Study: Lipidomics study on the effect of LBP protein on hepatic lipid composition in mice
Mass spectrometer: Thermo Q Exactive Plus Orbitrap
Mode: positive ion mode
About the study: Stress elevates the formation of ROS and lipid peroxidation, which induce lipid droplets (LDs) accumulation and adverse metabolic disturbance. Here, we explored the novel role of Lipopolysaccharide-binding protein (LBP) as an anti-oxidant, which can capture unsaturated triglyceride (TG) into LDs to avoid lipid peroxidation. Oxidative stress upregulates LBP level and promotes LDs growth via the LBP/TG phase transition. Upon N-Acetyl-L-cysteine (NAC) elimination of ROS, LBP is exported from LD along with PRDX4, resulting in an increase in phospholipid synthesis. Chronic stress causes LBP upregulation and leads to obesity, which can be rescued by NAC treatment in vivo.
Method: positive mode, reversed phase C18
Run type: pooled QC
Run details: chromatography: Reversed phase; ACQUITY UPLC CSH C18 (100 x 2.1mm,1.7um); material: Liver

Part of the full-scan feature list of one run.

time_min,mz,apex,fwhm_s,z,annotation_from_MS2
0.91,527.1606,1.5e7,6,1,
0.93,291.0710,4.2e7,6,1,
0.93,365.1069,1.6e7,7,1,
0.93,250.0945,1.5e7,5,1,
0.93,268.1051,1.2e7,5,1,C10H13N5O4 [M+H]+
0.95,307.0450,1.4e8,5,1,
0.97,381.0808,1.2e7,8,1,
1.01,296.0672,1.4e7,8,1,C8H20NO6P [M+K]+
1.10,425.1378,1.7e8,8,1,
1.12,404.2084,4.4e7,9,1,C22H30NO6+
1.14,387.1816,1.1e8,10,1,
1.16,432.2397,9.4e7,10,1,C24H34NO6+
1.18,415.2130,8.9e7,10,1,
1.18,453.1691,8.5e7,11,1,
1.18,460.2710,5.1e7,10,1,
1.22,362.3276,1.4e7,10,1,
1.26,274.2749,5.6e8,10,1,
1.26,318.3013,8.1e7,11,1,
1.30,230.2488,1.3e7,10,1,
1.34,288.2907,1.5e7,13,1,
1.54,606.2983,1.7e7,10,1,
1.56,568.3420,7.8e7,12,1,LPC 22:6; C30H50NO7P [M+H]+
1.56,590.3242,1.1e7,10,1,
1.60,582.2980,1.7e7,11,1,
1.62,544.3420,1.3e8,11,1,C28H50NO7P [M+H]+
1.62,526.2950,2.7e7,11,1,LPE 22:6; C27H44NO7P [M+H]+
1.64,494.3262,2.2e7,11,1,
1.67,566.3241,1.6e7,14,1,
1.69,520.3421,1.4e8,11,1,LPC 18:2; C26H50NO7P [M+H]+
1.69,502.2950,4.0e7,11,1,
1.69,558.2980,1.6e7,13,1,
1.71,542.3243,2.2e7,13,1,
1.82,546.3580,1.9e7,12,1,LPC 20:3; C28H52NO7P [M+H]+
2.04,534.2979,1.4e7,15,1,
2.06,518.3241,6.5e7,15,1,
2.06,1013.6592,2.0e7,10,1,C48H100N2NaO14P2+
2.08,496.3418,7.0e8,11,1,LPC 16:0; C24H50NO7P [M+H]+
2.08,991.6769,1.9e7,9,1,C48H101N2O14P2+
2.16,522.3577,1.2e8,14,1,
2.16,454.2948,5.1e7,12,1,LPE 16:0; C21H44NO7P [M+H]+
2.21,544.3401,1.7e7,13,1,C26H52NO7P [M+Na]+
2.30,480.3108,3.2e7,12,1,LPE 18:1; C23H46NO7P [M+H]+
2.61,280.2648,2.7e7,18,1,
2.91,524.3738,2.9e8,12,1,
2.91,546.3557,4.2e7,11,1,
3.02,256.2647,1.9e7,11,1,C16H34NO+
3.13,482.3265,1.1e8,12,1,
3.15,282.2804,1.6e8,20,1,C18H36NO+
3.15,563.5536,2.1e7,19,1,
4.42,284.2961,1.5e7,11,1,
4.61,310.3119,2.2e7,10,1,
6.15,338.3432,5.0e7,7,1,
7.50,778.5418,2.2e7,7,1,C44H76NO8P [M+H]+
7.57,780.5568,4.3e7,7,1,
7.62,854.5726,9.5e7,7,1,C50H81NO8P+
7.64,804.5570,1.6e8,7,1,C46H78NO8P [M+H]+
7.64,876.5548,1.3e7,7,1,C50H80NO8P [M+Na]+
7.67,826.5389,2.2e7,8,1,C46H78NO8P [M+Na]+
7.76,512.5061,7.0e7,7,1,
7.76,808.5155,3.2e7,8,1,PS 38:6; C44H74NO10P [M+H]+
7.76,781.5606,1.4e7,8,-,
7.87,754.5415,4.9e7,6,1,
7.89,859.5361,2.6e7,6,1,
7.89,881.5180,1.1e7,6,1,
7.91,830.5724,5.3e8,8,1,
7.91,876.5626,7.7e7,6,1,
7.91,599.5059,5.5e7,6,1,
7.97,780.5564,3.9e8,6,1,C44H78NO8P [M+H]+
7.97,762.5096,6.0e7,6,1,PE 38:7; C43H72NO8P [M+H]+
7.97,802.5386,1.8e7,6,1,C44H78NO8P [M+Na]+
8.00,625.5220,2.5e7,6,1,
8.00,885.5516,1.2e7,8,1,C47H81O13P [M+H]+
8.02,804.5566,1.3e8,6,1,C46H78NO8P [M+H]+
8.02,902.5784,3.6e7,8,1,PI 38:5; C47H81O13P [M+NH4]+
8.04,730.5414,1.6e8,7,1,C40H77NO8P+
8.06,784.5165,2.0e7,9,1,PS 36:4; C42H74NO10P [M+H]+
8.08,852.5622,1.8e7,7,1,
8.08,575.5060,1.7e7,6,1,
8.12,792.5572,5.6e7,6,1,C45H79NO8P+
8.16,778.5393,3.2e7,6,1,
8.18,756.5573,6.4e8,7,1,C42H78NO8P [M+H]+
8.18,856.5884,1.8e7,9,1,C50H83NO8P+
8.20,788.5257,3.1e7,8,1,PE 40:8; C45H74NO8P [M+H]+
8.20,1612.1372,1.8e7,6,1,
8.20,689.5630,1.7e7,8,1,
8.20,1562.1209,1.5e7,7,1,
8.23,806.5727,9.5e8,6,1,C46H81NO8P+
8.23,828.5546,3.1e7,8,1,C46H80NO8P [M+Na]+
8.25,780.5571,4.8e8,6,1,C44H78NO8P [M+H]+
8.25,818.5725,1.8e7,9,1,C47H80NO8P [M+H]+
8.25,1586.1207,1.3e7,6,1,
8.27,802.5395,2.0e7,9,1,C44H78NO8P [M+Na]+
8.29,738.5105,6.1e7,7,1,PE 36:5; C41H72NO8P [M+H]+
8.33,762.5104,1.8e7,6,1,PE 38:7; C43H72NO8P [M+H]+
8.42,782.5727,8.3e8,8,1,
8.42,804.5548,4.7e7,9,1,
8.42,1564.1365,1.4e7,5,1,
8.46,768.5576,5.1e7,6,1,
8.50,832.5887,7.3e7,8,1,C48H82NO8P [M+H]+
8.50,714.5107,2.3e7,8,1,PE 34:3; C39H72NO8P [M+H]+
8.55,764.5260,4.9e7,6,1,PE 38:6; C43H74NO8P [M+H]+
8.57,738.5109,3.2e7,7,1,PE 36:5; C41H72NO8P [M+H]+
8.57,794.5731,3.1e7,9,1,C45H80NO8P [M+H]+
8.61,756.5575,5.4e8,6,1,
8.61,778.5392,3.9e7,6,1,
8.65,744.5576,1.1e8,6,1,C41H78NO8P [M+H]+
8.65,1562.1218,1.2e7,5,1,
8.68,828.5544,4.1e7,15,1,C46H80NO8P [M+Na]+
8.71,806.5731,5.8e9,8,1,C46H81NO8P+
8.71,1612.1372,2.5e8,7,1,
8.71,201.6399,6.5e7,8,2,
8.71,201.6459,4.1e7,8,2,
8.71,201.8906,3.3e7,8,-,
8.71,201.8966,2.0e7,8,-,
8.76,740.5265,2.1e7,8,1,PE 36:4; C41H74NO8P [M+H]+
8.76,928.5936,1.7e7,6,1,
8.80,1638.1524,3.3e7,7,1,
8.83,832.5884,1.5e9,6,1,C48H82NO8P [M+H]+
8.83,854.5704,5.4e7,5,1,C48H82NO8P [M+Na]+
8.83,1664.1686,2.8e7,5,1,
8.83,208.1436,1.5e7,7,2,
8.87,703.5782,9.7e8,6,1,
8.87,706.5414,9.5e7,6,1,PC 30:0; C38H76NO8P [M+H]+
8.87,725.5599,4.5e7,6,1,
8.87,770.5729,4.0e7,15,1,C43H80NO8P [M+H]+
8.90,752.5263,1.5e7,6,1,PE 37:5; C42H74NO8P [M+H]+
8.93,792.5571,5.7e7,6,1,
8.94,836.5467,1.8e8,8,1,PS 40:6; C46H78NO10P [M+H]+
8.94,714.5101,1.7e7,6,1,PE 34:3; C39H72NO8P [M+H]+
8.96,536.1677,2.0e8,6,1,
8.96,858.6037,3.2e7,6,1,PC 42:8; C50H84NO8P [M+H]+
8.96,754.5386,1.9e7,5,1,
8.98,804.5540,1.7e7,6,1,
9.00,732.5571,8.4e8,6,1,
9.00,1514.1208,5.7e7,5,1,
9.04,1564.1369,2.0e8,8,1,
9.06,782.5727,4.8e9,9,1,
9.06,904.5946,1.9e8,8,1,
9.06,627.5380,1.3e8,8,1,
9.06,1546.0904,6.2e7,7,1,
9.06,887.5681,6.0e7,8,1,
9.06,1651.0855,2.0e7,8,1,
9.06,1669.1339,1.4e7,7,1,
9.08,764.5261,8.6e8,8,1,PE 38:6; C43H74NO8P [M+H]+
9.08,1528.0428,2.6e7,8,1,
9.11,1590.1524,4.4e7,6,1,
9.13,1572.1056,2.3e7,6,1,
9.15,808.5883,2.0e9,6,1,
9.15,820.5882,4.2e7,6,1,C47H82NO8P [M+H]+
9.15,1616.1684,3.6e7,5,1,
9.15,202.1437,2.1e7,6,2,
9.15,202.1498,1.4e7,6,-,
9.17,790.5414,5.0e8,5,1,
9.17,1598.1216,2.2e7,5,1,
9.17,1580.0748,1.3e7,4,1,
9.19,832.5883,3.1e7,6,1,C48H82NO8P [M+H]+
9.19,834.6034,2.8e7,6,1,C48H85NO8P+
9.19,577.5219,1.5e7,6,1,C37H69O4+
9.20,1567.1569,4.2e7,4,1,
9.20,1540.1384,2.3e7,6,1,
9.20,540.5375,2.2e7,5,1,
9.20,1548.1065,1.6e7,4,1,
9.20,766.5645,1.3e7,6,1,
9.22,812.5472,8.0e7,9,1,
9.22,880.5953,1.5e7,6,1,PI 36:2; C45H83O13P [M+NH4]+
9.26,758.5729,6.6e9,8,1,C42H81NO8P+
9.26,1516.1368,3.6e8,6,1,
9.26,301.5472,1.6e7,9,-,
9.30,780.5546,1.6e7,11,-,C42H80NO8P [M+Na]+
9.32,820.5885,7.8e7,5,1,C47H82NO8P [M+H]+
9.32,1542.1525,6.5e7,6,1,
9.36,784.5884,1.9e9,7,1,
9.36,1568.1678,4.5e7,4,1,
9.36,806.5722,3.2e7,34,-,C46H81NO8P+
9.36,705.5940,2.4e7,7,1,C39H82N2O6P+
9.36,690.5103,1.2e7,5,1,
9.38,1524.1057,3.9e7,5,1,
9.38,1194.8239,3.7e7,5,1,
9.39,740.5261,1.1e9,7,1,PE 36:4; C41H74NO8P [M+H]+
9.39,1480.0432,7.2e7,6,1,
9.39,1498.0905,1.5e7,7,1,
9.41,792.5939,3.1e7,5,1,PC O-38:6; C46H82NO7P [M+H]+
9.43,1506.0591,2.8e7,6,1,
9.45,834.6041,5.4e7,7,1,C48H84NO8P [M+H]+
9.47,796.5883,1.0e8,7,1,C45H83NO8P+
9.47,720.5576,4.4e7,5,1,C39H79NO8P+
9.47,818.6088,2.7e7,5,1,PC O-40:7; C48H84NO7P [M+H]+
9.49,766.5414,8.6e8,7,1,PE 38:5; C43H76NO8P [M+H]+
9.49,1532.0739,5.1e7,4,1,
9.49,717.5935,1.6e7,5,1,SM 35:1;O2; C40H81N2O6P [M+H]+
9.51,808.5880,5.9e8,8,1,
9.52,906.6100,5.0e7,7,1,PI 38:3; C47H85O13P [M+NH4]+
9.52,629.5536,3.4e7,7,1,
9.52,1550.1208,2.4e7,6,1,
9.52,1592.1677,2.0e7,5,1,
9.52,889.5837,1.7e7,6,1,
9.56,784.5884,2.7e9,6,1,
9.56,1568.1683,8.7e7,5,1,
9.56,807.5757,1.4e7,34,-,
9.58,766.5787,2.6e7,6,1,C44H81NO7P+
